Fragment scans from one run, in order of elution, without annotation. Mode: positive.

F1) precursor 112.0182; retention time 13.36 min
79.001;46
80.000;17
87.995;36
97.011;100
98.008;44
106.015;19
108.017;22
109.018;22
110.015;15

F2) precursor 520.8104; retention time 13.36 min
80.950;29
90.980;15
96.921;13
158.966;21
216.920;100
218.923;23
226.950;22
330.845;22
385.116;16
386.974;14

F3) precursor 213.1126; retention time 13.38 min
127.027;6
130.083;3
131.058;7
153.065;9
173.096;8
188.899;6
213.112;100

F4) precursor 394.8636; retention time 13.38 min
90.974;42
107.960;12
158.964;68
168.036;13
170.965;15
190.878;13
222.884;12
226.951;100
267.063;18
393.211;12

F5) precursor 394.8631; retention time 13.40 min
82.950;15
90.977;69
107.963;14
132.988;12
158.966;83
168.035;12
216.925;15
226.952;100
236.122;12
313.156;12

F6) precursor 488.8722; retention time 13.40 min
80.946;24
158.965;27
162.998;24
216.924;100
218.916;35
226.953;70
352.896;36
420.885;21
487.319;93
487.360;31

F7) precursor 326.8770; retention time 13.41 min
90.976;73
119.972;10
158.964;100
159.969;13
176.979;11
216.921;15
261.893;29
263.879;9
281.928;10
287.993;11

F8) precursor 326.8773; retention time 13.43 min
80.949;31
90.976;82
158.965;100
159.966;20
184.205;12
218.924;12
245.882;12
261.891;21
263.903;17
284.910;14

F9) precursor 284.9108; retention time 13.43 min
80.949;42
90.976;31
118.973;12
170.038;14
216.922;100
218.918;16
238.881;13
244.257;12
261.886;12
279.909;12

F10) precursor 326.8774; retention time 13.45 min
90.976;71
158.964;100
216.924;14
220.871;15
230.871;12
238.872;10
243.127;10
243.881;24
261.893;20
279.910;11

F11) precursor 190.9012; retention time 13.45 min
80.946;100
122.018;32
132.958;31
138.903;34
147.016;76
148.096;42
149.949;24
151.064;34
152.083;25
190.903;48

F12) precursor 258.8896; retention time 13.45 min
90.977;100
158.967;11
172.982;8
190.023;17
190.894;12
191.029;10
200.135;14
200.849;8
257.141;28
257.171;9

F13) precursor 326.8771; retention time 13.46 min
90.978;92
98.985;13
104.005;12
158.963;100
190.903;15
210.890;22
216.921;26
261.901;22
279.899;21
284.912;18

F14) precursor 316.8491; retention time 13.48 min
80.947;100
82.947;14
90.977;37
104.005;11
148.935;42
158.965;20
162.996;14
201.006;11
276.879;13
315.181;30

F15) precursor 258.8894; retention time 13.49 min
80.949;17
90.977;100
104.001;9
161.973;11
165.140;15
190.017;12
192.064;7
212.106;9
216.064;9
257.129;8

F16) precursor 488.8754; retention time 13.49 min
90.977;46
216.923;83
226.951;100
284.924;17
294.943;20
334.848;19
352.892;30
420.807;18
452.684;22
487.329;57

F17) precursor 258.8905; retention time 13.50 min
80.949;14
82.942;8
90.977;100
104.009;7
124.084;12
132.986;8
216.907;11
217.928;11
238.004;9
257.173;10

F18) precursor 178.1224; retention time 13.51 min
91.052;6
119.050;19
135.924;3
136.085;5
153.939;9
160.086;7
178.125;100

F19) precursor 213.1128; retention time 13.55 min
130.086;10
145.937;8
153.098;7
173.108;5
213.113;100

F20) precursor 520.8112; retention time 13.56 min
80.945;22
158.965;15
184.887;16
216.922;100
218.917;16
226.951;34
243.939;14
352.903;45
352.972;12
354.886;12

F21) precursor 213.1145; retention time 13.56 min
114.069;21
133.080;19
173.098;33
213.117;100

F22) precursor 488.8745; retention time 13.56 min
90.976;28
158.966;57
162.864;13
216.924;100
226.950;49
284.818;15
294.943;23
422.879;17
486.344;32
487.322;69

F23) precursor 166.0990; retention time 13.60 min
80.949;9
110.102;10
123.070;8
124.087;57
125.082;28
125.105;16
126.100;11
149.107;7
150.070;11
166.101;100

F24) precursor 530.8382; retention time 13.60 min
80.945;19
90.979;39
119.007;15
158.966;50
196.864;13
218.918;21
226.950;100
240.980;14
274.893;16
314.869;15

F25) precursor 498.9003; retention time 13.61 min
80.948;13
90.971;12
158.962;34
160.976;12
184.887;20
206.895;12
226.951;100
320.906;10
362.936;12
430.915;11

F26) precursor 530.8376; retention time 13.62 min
90.977;16
158.964;39
190.902;14
226.952;100
227.957;18
267.063;12
268.987;11
296.862;14
359.139;11
364.971;9

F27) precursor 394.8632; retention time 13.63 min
90.974;45
158.965;23
199.995;10
226.951;100
263.899;9
267.051;13
328.878;7
393.020;14
393.215;20
393.326;8

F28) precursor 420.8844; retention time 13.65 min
80.947;45
82.943;29
90.977;14
158.964;39
216.926;78
218.918;16
226.950;100
274.936;19
284.804;16
419.268;18

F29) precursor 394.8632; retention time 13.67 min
80.950;11
90.979;35
132.993;9
134.018;12
158.962;41
208.893;9
211.008;12
226.951;100
266.853;10
352.969;13

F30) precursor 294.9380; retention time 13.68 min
90.976;65
91.979;7
108.981;7
147.010;5
158.963;49
204.975;5
226.954;100
235.240;5
252.142;7
293.179;8

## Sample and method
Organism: Mus musculus
Acquired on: Bruker impact HD (Q-TOF)
Study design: Untargeted metabolomics of maternal and fetal samples from mice at embryonic day 15.5 in a maternal immune stimulation (MIA) pregnancy model.
Time: embryonic day 15.5
Title: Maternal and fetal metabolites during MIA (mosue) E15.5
